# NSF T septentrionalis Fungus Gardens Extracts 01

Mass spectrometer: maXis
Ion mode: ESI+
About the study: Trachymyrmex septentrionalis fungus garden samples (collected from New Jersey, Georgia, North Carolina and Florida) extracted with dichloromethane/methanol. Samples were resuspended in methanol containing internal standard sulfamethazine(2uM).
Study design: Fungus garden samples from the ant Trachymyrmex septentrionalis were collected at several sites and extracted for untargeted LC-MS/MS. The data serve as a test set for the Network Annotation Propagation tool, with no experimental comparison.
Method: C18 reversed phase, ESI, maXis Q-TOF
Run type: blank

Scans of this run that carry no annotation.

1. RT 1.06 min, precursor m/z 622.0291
mz,intensity
209.030,99
287.953,104
318.992,127
379.141,99
398.061,121
408.745,154
408.920,127
456.987,124
466.502,110
468.749,133
474.940,162
477.998,124
512.947,121
622.026,999

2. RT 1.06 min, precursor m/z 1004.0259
mz,intensity
561.886,146
594.805,82
626.857,111
632.785,113
686.735,157
701.786,86
726.258,179
790.836,80
801.047,88
802.776,102
918.256,118
922.025,96
944.004,999
944.986,199

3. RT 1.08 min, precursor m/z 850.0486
mz,intensity
218.996,95
413.995,87
432.890,78
572.724,100
616.839,84
618.919,89
634.879,134
639.809,80
750.882,85
807.995,999
808.198,78
808.996,161
817.049,90
820.569,79

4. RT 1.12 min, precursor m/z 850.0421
mz,intensity
313.968,71
416.846,107
547.134,115
561.878,75
583.972,74
592.951,69
621.818,86
636.813,77
656.703,87
659.737,91
807.534,92
807.995,999
809.002,224
809.989,117

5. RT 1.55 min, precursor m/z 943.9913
mz,intensity
345.027,101
388.049,85
409.900,85
498.507,119
516.846,52
588.942,56
602.763,49
606.915,51
624.755,52
668.710,87
669.670,69
672.941,62
798.814,66
943.988,999

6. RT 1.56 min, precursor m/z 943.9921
mz,intensity
205.094,94
321.167,100
516.761,87
546.781,75
580.966,85
602.831,97
628.042,71
700.808,78
729.668,127
749.694,109
750.928,99
757.828,69
927.161,81
943.985,999

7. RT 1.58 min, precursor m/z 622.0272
mz,intensity
188.007,164
227.961,101
248.915,99
301.098,111
349.957,103
386.881,104
393.966,102
395.024,125
422.936,152
477.978,86
481.915,103
498.918,89
540.006,110
622.026,999

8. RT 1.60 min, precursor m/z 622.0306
mz,intensity
268.936,118
280.961,169
304.986,105
324.232,140
333.177,158
334.816,123
341.879,163
351.966,138
364.981,150
468.415,93
477.997,289
540.010,101
558.028,166
622.026,999

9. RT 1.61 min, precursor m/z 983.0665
mz,intensity
229.045,112
537.879,120
553.657,110
706.780,117
733.752,92
757.395,81
764.827,157
773.810,142
792.565,109
922.008,999
922.092,77
922.998,181
923.049,168
926.489,139

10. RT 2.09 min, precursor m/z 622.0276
mz,intensity
258.019,103
309.962,109
317.002,83
337.108,150
393.978,92
396.982,131
424.495,127
460.785,97
488.998,77
539.999,200
551.938,89
558.003,183
563.182,92
622.030,999

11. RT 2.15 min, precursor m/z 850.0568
mz,intensity
207.065,128
248.976,91
266.880,106
298.177,94
431.091,119
516.080,82
541.870,129
579.793,132
582.685,89
583.976,106
622.791,106
624.953,108
807.997,999
809.005,248

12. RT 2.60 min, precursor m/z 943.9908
mz,intensity
351.919,169
424.982,74
536.737,103
544.105,89
554.924,102
654.615,78
662.649,62
680.806,74
686.912,89
724.709,97
747.124,78
773.842,60
857.415,56
943.987,999

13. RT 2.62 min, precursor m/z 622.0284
mz,intensity
230.131,92
249.049,88
269.996,85
321.225,96
333.963,91
409.986,85
429.011,109
441.175,115
464.975,112
497.145,94
497.855,87
540.000,122
540.043,169
622.030,999

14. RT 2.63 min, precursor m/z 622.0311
mz,intensity
296.040,52
338.121,80
351.958,72
374.026,75
416.797,66
427.439,136
437.383,64
438.792,92
444.741,60
484.748,72
500.882,57
527.165,79
540.002,175
622.032,999

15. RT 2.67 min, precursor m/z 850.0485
mz,intensity
128.028,85
429.073,174
446.242,191
458.802,108
488.798,117
606.942,91
611.797,89
616.780,91
617.755,107
650.814,117
686.072,94
808.008,999
809.005,153
810.003,186

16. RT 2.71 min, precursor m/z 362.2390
mz,intensity
189.016,178
227.127,159
234.058,155
282.848,102
285.108,196
324.967,182
358.694,84
360.199,98
362.243,999

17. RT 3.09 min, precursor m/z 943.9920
mz,intensity
271.154,101
479.886,78
562.198,70
610.712,109
654.778,107
661.744,69
674.896,62
703.169,72
730.934,72
768.753,70
785.020,72
791.511,85
859.375,69
943.986,999

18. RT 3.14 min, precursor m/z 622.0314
mz,intensity
208.960,94
246.916,66
329.967,61
345.208,69
397.799,107
411.888,92
422.936,62
435.021,93
505.014,92
540.018,62
540.997,82
557.967,89
558.029,111
622.035,999

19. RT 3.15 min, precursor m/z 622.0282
mz,intensity
238.966,81
330.938,63
331.010,82
388.810,71
395.969,90
411.898,61
430.955,56
488.769,67
499.046,65
501.981,56
533.148,68
540.013,184
558.017,66
622.033,999

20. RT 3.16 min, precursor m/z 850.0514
mz,intensity
436.875,144
472.899,110
494.738,161
530.921,114
576.939,107
580.798,123
612.646,120
612.834,106
638.820,134
638.864,122
686.978,137
730.251,114
807.997,999
808.108,147

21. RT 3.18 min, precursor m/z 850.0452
mz,intensity
226.084,95
337.232,86
404.992,86
534.825,84
546.930,90
596.847,95
599.362,83
624.823,87
628.666,112
648.921,108
714.909,82
808.000,999
809.001,112
819.708,87

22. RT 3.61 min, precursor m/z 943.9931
mz,intensity
173.082,87
246.954,92
497.071,96
533.165,77
548.848,90
587.954,75
600.648,70
620.043,130
620.724,75
626.991,72
652.926,93
753.966,81
941.087,84
943.988,999

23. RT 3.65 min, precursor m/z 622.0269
mz,intensity
278.986,92
296.917,76
301.028,76
384.966,88
428.916,107
455.976,99
479.000,74
540.000,147
540.076,76
544.944,121
553.879,114
558.029,73
558.069,85
622.030,999

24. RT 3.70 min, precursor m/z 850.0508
mz,intensity
277.148,112
314.128,158
432.923,102
517.070,173
583.965,103
591.012,107
604.677,178
675.988,265
741.815,115
752.848,151
803.791,100
808.000,999
808.999,544
809.993,125

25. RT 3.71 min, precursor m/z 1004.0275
mz,intensity
357.129,139
362.271,148
426.821,188
430.935,130
617.791,128
664.893,128
666.802,121
691.719,121
718.874,186
774.527,159
868.640,124
921.999,148
933.137,114
943.990,999

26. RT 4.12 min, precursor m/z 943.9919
mz,intensity
181.086,106
418.834,89
447.888,60
506.684,70
557.047,61
590.797,97
601.762,63
601.904,91
698.925,77
706.855,70
773.518,64
796.831,80
899.998,61
943.987,999

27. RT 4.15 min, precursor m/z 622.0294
mz,intensity
221.115,101
269.991,91
304.376,69
348.996,95
356.889,77
376.877,67
411.910,79
414.794,87
415.966,81
434.002,70
446.137,93
455.972,79
540.019,115
622.029,999

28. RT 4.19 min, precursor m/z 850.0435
mz,intensity
252.173,139
284.016,108
388.985,117
422.233,110
452.984,104
586.023,114
660.706,139
660.910,136
675.979,126
687.942,133
688.556,155
749.030,123
794.379,117
808.000,999

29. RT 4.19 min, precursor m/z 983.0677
mz,intensity
253.184,126
426.875,180
454.772,182
462.083,189
485.872,95
547.190,107
558.611,96
654.969,133
752.360,102
783.813,96
832.024,139
876.117,120
922.010,999
923.001,358

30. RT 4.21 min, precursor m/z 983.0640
mz,intensity
281.056,138
297.090,147
304.022,155
430.657,132
497.253,122
566.673,189
642.871,164
693.823,138
726.722,121
772.952,145
797.423,147
912.877,138
922.008,999
923.002,177

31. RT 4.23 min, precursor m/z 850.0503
mz,intensity
398.800,85
416.943,123
438.208,101
485.357,87
553.905,117
591.844,117
626.770,111
630.936,99
634.165,92
637.060,151
647.006,90
807.996,999
809.046,105
823.397,151

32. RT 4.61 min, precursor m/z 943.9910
mz,intensity
209.091,80
348.911,83
365.001,88
376.941,116
463.017,98
479.208,94
566.872,83
615.863,91
671.228,77
743.985,75
773.169,80
872.870,90
880.817,76
943.992,999

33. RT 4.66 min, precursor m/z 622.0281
mz,intensity
275.010,109
280.957,130
352.952,78
359.176,108
393.985,102
410.129,92
430.136,100
444.472,102
444.967,102
456.917,131
459.014,117
478.923,84
539.993,89
622.029,999

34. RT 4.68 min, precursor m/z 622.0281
mz,intensity
216.950,135
266.973,155
281.097,124
328.974,169
375.156,131
413.100,150
414.840,108
414.957,136
423.765,111
429.126,122
459.255,144
541.001,119
599.971,155
622.026,999

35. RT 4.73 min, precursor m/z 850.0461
mz,intensity
260.068,137
325.230,112
383.981,103
411.952,163
434.941,151
539.215,125
567.070,86
593.816,95
668.717,105
711.042,91
807.998,999
809.020,191
810.001,160
832.992,125

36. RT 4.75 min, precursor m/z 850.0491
mz,intensity
309.202,112
392.942,115
425.146,126
582.848,103
586.777,136
602.902,105
629.887,154
656.134,176
702.007,176
710.958,106
727.152,110
808.005,999
808.991,209
809.050,115

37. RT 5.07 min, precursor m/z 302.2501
mz,intensity
176.079,152
195.127,84
204.174,514
205.172,108
211.865,136
232.200,143
233.068,236
256.826,136
257.225,126
302.246,999

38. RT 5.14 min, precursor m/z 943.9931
mz,intensity
229.062,117
239.161,83
259.984,80
321.156,89
335.019,86
579.797,103
635.979,83
639.133,77
682.625,107
690.879,81
735.865,95
810.878,79
873.138,88
943.991,999

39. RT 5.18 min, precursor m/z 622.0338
mz,intensity
276.980,145
309.941,122
350.926,145
402.038,116
403.927,115
419.225,118
455.998,137
516.894,108
523.015,113
540.004,270
554.305,146
558.447,140
593.193,113
622.031,999

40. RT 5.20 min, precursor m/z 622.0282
mz,intensity
198.051,134
209.112,129
291.942,148
310.079,192
346.916,109
353.033,117
426.946,148
439.272,141
447.978,110
470.792,136
493.026,117
495.064,134
608.226,119
622.034,999

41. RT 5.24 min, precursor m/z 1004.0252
mz,intensity
245.074,146
258.949,178
421.061,133
565.921,135
594.829,172
618.591,125
717.040,133
736.106,140
788.679,135
856.828,131
943.994,999
944.108,125
944.978,376
958.074,125

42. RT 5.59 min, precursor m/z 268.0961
mz,intensity
183.104,64
184.119,108
212.111,219
224.940,103
229.253,73
247.060,101
268.095,999

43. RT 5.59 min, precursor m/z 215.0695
mz,intensity
167.075,532
184.112,999
195.057,653
212.108,435

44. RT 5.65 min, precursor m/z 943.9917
mz,intensity
233.046,120
365.134,151
377.988,121
398.935,177
444.800,125
459.254,123
624.627,160
664.931,151
752.876,128
763.044,139
846.136,153
923.039,113
924.183,116
943.987,999

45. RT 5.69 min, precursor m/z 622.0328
mz,intensity
190.844,113
210.206,103
222.976,149
286.738,95
337.008,137
372.003,106
378.779,92
416.157,106
451.988,149
463.882,94
475.067,92
540.010,181
541.018,106
622.029,999

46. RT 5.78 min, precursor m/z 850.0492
mz,intensity
420.018,118
525.457,99
525.986,61
630.763,60
653.021,72
705.084,64
727.011,63
733.924,67
769.075,62
795.022,90
807.997,999
809.010,116
811.187,60
835.363,97

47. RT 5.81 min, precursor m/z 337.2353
mz,intensity
171.090,195
194.083,130
216.050,50
225.094,55
238.159,119
254.196,127
256.263,309
257.273,261
265.139,147
283.188,160
300.958,177
314.999,84
334.743,52
337.233,999

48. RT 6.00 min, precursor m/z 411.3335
mz,intensity
175.121,240
183.161,132
244.913,151
259.911,126
274.051,127
307.285,143
308.289,132
332.309,143
333.287,145
350.863,149
352.285,139
394.305,243
394.337,149
411.336,999

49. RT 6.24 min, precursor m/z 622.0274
mz,intensity
216.957,239
292.929,145
307.154,228
317.133,156
320.247,194
368.974,145
372.939,156
415.094,143
426.784,177
448.819,164
465.038,173
540.022,156
558.018,149
622.028,999

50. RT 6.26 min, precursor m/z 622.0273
mz,intensity
183.005,222
362.042,134
397.000,133
439.045,89
444.947,106
452.023,89
475.727,112
484.961,178
490.558,139
495.288,119
536.021,114
540.010,130
541.165,123
622.027,999

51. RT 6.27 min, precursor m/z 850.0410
mz,intensity
251.010,141
297.138,169
313.276,158
469.678,141
517.868,166
553.198,192
572.424,137
578.807,139
618.806,147
646.587,196
731.004,166
776.479,145
808.001,999
809.000,278

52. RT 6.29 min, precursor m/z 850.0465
mz,intensity
174.112,120
231.100,102
299.060,94
299.928,185
414.950,111
432.928,165
466.298,118
492.056,185
522.804,122
596.999,102
653.366,136
692.966,133
808.004,999
809.002,309

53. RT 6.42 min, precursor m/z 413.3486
mz,intensity
175.121,212
221.228,55
240.146,62
299.157,57
310.307,80
324.076,68
331.097,60
336.303,51
337.182,48
351.243,53
354.303,276
395.335,54
396.319,117
413.345,999

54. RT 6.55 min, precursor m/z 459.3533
mz,intensity
210.921,113
235.056,118
251.913,109
279.099,130
290.806,83
337.282,36
373.220,73
385.809,68
387.297,130
411.223,68
416.977,103
439.016,55
452.122,34
459.356,999

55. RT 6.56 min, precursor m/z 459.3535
mz,intensity
224.929,49
231.965,63
258.145,88
265.917,62
278.820,71
288.949,121
308.020,83
312.802,71
313.015,88
343.205,55
397.007,49
399.182,88
459.358,999

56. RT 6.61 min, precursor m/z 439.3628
mz,intensity
210.179,106
247.243,211
254.997,102
265.033,111
314.979,136
317.861,103
339.212,102
376.332,192
380.316,380
381.321,177
382.872,164
421.362,129
437.184,230
439.360,999

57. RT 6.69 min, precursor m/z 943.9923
mz,intensity
344.020,161
370.285,131
597.841,120
638.287,150
665.626,123
694.390,145
718.372,132
718.743,153
727.061,144
741.062,128
812.829,129
856.993,118
866.430,115
943.990,999

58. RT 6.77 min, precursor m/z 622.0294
mz,intensity
211.110,142
245.952,125
317.192,191
320.212,160
349.958,166
392.945,176
424.830,117
431.046,134
432.675,134
509.809,121
540.005,249
541.008,156
607.395,114
622.036,999

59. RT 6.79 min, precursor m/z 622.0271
mz,intensity
162.960,131
271.916,135
325.287,101
342.796,101
345.212,158
367.247,164
397.292,103
411.972,149
469.810,191
540.019,218
540.438,126
558.012,261
571.290,104
622.019,999

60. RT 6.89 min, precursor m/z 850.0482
mz,intensity
299.255,203
319.875,114
380.906,154
394.990,138
592.227,105
648.315,115
691.022,164
706.613,105
717.866,123
730.169,115
772.585,123
808.000,999
808.870,105
809.011,215

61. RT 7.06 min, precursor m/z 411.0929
mz,intensity
223.061,181
224.068,214
225.042,642
225.062,294
226.044,350
227.044,420
228.041,211
229.022,267
250.984,141
271.000,137
271.080,134
301.056,402
336.234,144
411.099,999

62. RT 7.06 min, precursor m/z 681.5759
mz,intensity
212.121,101
268.249,81
351.300,999
352.283,279
353.299,161
361.304,85
365.328,87
369.311,525
370.312,104
387.333,70
427.060,85
457.736,71
545.919,88
681.569,517

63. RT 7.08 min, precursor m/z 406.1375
mz,intensity
190.914,45
207.034,154
211.971,47
223.062,588
223.100,48
225.043,999
226.039,103
227.021,293
228.017,44
281.050,117
283.022,42
299.060,422
300.065,82
325.211,47

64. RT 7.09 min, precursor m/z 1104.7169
mz,intensity
183.958,214
282.283,195
326.280,180
364.352,183
620.992,157
666.632,170
681.656,216
682.636,999
683.641,416
684.646,246
739.756,222
884.067,172
925.091,151
1088.694,160

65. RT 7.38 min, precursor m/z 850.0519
mz,intensity
181.062,182
207.103,142
258.924,162
264.163,133
352.857,196
416.671,140
439.810,174
617.853,150
675.987,129
682.503,192
763.400,142
769.953,139
807.994,999
809.017,285

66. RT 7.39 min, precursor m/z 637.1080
mz,intensity
234.124,116
237.241,90
264.138,77
282.274,91
283.062,72
286.008,106
300.058,81
305.015,103
423.223,102
438.036,75
445.236,86
531.211,78
576.387,92
637.107,999

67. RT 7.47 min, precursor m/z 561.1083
mz,intensity
277.055,162
277.216,156
299.060,145
303.052,173
337.095,175
343.230,198
360.973,126
367.852,141
393.920,143
430.181,145
463.955,147
479.155,138
479.253,185
561.110,999

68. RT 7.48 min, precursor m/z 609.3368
mz,intensity
239.242,33
284.895,37
322.262,46
324.782,32
352.142,32
357.096,35
427.345,42
460.166,47
468.207,31
470.025,42
477.062,35
555.028,38
606.509,36
609.338,999

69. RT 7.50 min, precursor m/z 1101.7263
mz,intensity
249.945,156
259.174,169
299.258,163
322.849,143
333.184,158
355.294,161
524.485,141
551.492,145
680.648,258
682.634,999
683.649,334
709.018,205
795.814,138
1064.686,174

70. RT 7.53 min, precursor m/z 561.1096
mz,intensity
225.037,83
298.979,105
301.068,95
327.291,167
337.106,87
343.041,161
355.062,153
356.068,110
372.247,111
446.940,132
460.946,86
504.197,132
504.342,132
561.111,999

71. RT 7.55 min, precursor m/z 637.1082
mz,intensity
298.897,60
323.263,61
328.960,56
343.014,107
349.215,60
375.008,59
381.198,101
391.036,64
395.845,56
465.001,53
583.958,65
619.106,86
635.444,57
637.103,999

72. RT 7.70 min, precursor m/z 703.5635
mz,intensity
166.925,149
337.823,125
339.847,122
377.318,485
391.294,354
404.350,136
496.334,164
563.502,272
589.491,147
590.490,164
643.125,136
685.552,209
700.415,133
703.560,999

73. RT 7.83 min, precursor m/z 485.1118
mz,intensity
210.033,102
225.046,181
225.063,252
226.042,170
227.041,211
228.026,123
268.004,109
281.051,178
283.051,122
299.060,257
300.061,216
301.062,590
302.057,220
485.113,999

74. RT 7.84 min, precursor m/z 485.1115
mz,intensity
209.031,132
223.066,134
225.043,405
226.047,169
227.037,418
228.039,168
281.054,124
283.047,184
285.010,126
299.059,187
300.062,244
301.058,545
302.059,185
485.112,999

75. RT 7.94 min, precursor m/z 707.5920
mz,intensity
184.072,327
356.076,281
359.309,310
359.324,324
377.318,999
378.303,822
395.321,900
418.022,339
564.500,310
577.350,289
589.481,284
670.499,330
704.549,646
707.588,762

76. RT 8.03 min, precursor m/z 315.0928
mz,intensity
225.040,374
226.040,174
227.022,265
228.024,144
265.019,312
266.019,247
267.000,691
267.998,427
281.055,211
283.030,999
284.032,486
285.023,385
299.062,607
300.064,409

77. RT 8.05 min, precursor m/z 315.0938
mz,intensity
225.040,564
227.016,159
248.994,279
250.981,167
265.019,596
266.020,232
266.998,999
267.997,426
269.001,176
283.030,927
284.028,491
285.026,384
299.065,780
300.064,295

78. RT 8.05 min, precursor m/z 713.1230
mz,intensity
248.080,89
301.058,95
331.906,110
351.105,84
387.159,86
401.120,88
459.231,153
549.492,114
573.181,84
575.505,274
601.495,87
693.319,100
711.127,999
713.119,699

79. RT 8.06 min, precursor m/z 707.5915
mz,intensity
284.943,176
346.978,203
356.069,178
360.028,339
360.300,251
377.312,722
395.325,999
414.337,259
415.035,392
417.033,295
539.355,295
564.515,205
704.564,456
707.591,467

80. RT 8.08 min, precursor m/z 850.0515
mz,intensity
184.070,163
204.087,196
245.119,161
314.751,156
321.165,186
560.046,154
691.543,145
725.525,177
730.356,141
789.499,209
799.468,164
807.488,156
808.002,999
808.999,195

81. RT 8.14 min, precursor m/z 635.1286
mz,intensity
223.061,204
284.017,91
301.050,108
305.253,88
356.085,108
357.071,282
357.143,90
415.056,73
423.321,67
429.115,140
431.076,70
432.105,99
560.517,94
635.133,999

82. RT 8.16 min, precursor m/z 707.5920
mz,intensity
245.233,100
249.265,110
266.139,97
359.308,181
377.315,679
378.306,671
381.752,94
395.329,999
396.327,154
415.039,95
467.737,100
704.561,290
705.552,175
707.594,261

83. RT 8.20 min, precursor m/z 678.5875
mz,intensity
236.234,71
237.224,107
306.279,79
309.294,61
333.287,363
351.303,896
352.288,496
366.221,59
369.312,999
370.315,90
371.293,55
378.308,111
387.324,125
395.338,71

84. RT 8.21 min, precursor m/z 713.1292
mz,intensity
344.028,41
422.240,43
428.747,46
541.332,43
575.499,92
710.531,51
711.129,999
711.527,77
713.125,348

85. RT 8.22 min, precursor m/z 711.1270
mz,intensity
266.997,61
337.309,69
359.026,84
361.025,78
377.310,119
378.300,57
378.328,114
417.039,90
429.323,61
572.457,66
707.591,97
708.538,133
708.678,59
711.129,999

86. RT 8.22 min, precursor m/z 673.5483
mz,intensity
225.094,131
234.025,116
239.105,177
285.008,201
297.087,118
377.313,119
401.274,130
415.051,130
418.992,250
460.965,115
585.138,131
655.550,113
657.514,160
673.553,999

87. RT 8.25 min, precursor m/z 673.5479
mz,intensity
249.036,120
288.057,138
345.972,116
353.308,142
391.286,290
427.266,143
559.479,220
560.472,201
634.473,195
635.465,208
638.521,123
652.470,307
670.591,124
673.552,999

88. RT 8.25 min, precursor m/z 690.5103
mz,intensity
239.234,252
282.290,137
307.102,141
313.272,204
321.237,137
366.715,175
378.298,209
391.294,221
415.028,151
518.325,200
549.489,999
550.491,285
575.470,401
667.584,159

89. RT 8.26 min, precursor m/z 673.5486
mz,intensity
309.219,102
331.043,116
372.307,120
374.292,97
378.298,96
391.291,291
392.297,102
559.466,155
560.463,214
561.474,179
634.456,113
652.478,195
653.463,329
673.554,999

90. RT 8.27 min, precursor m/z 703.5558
mz,intensity
176.067,166
231.098,154
359.294,324
377.311,477
378.302,187
391.288,188
392.296,142
395.329,451
396.309,156
589.466,192
590.488,163
689.564,148
690.539,148
703.552,999

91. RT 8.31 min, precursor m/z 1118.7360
mz,intensity
294.075,127
339.212,127
381.288,139
549.491,173
551.496,222
554.190,127
678.639,139
694.673,199
696.647,999
697.658,776
698.654,257
699.665,187
712.515,168
755.126,127
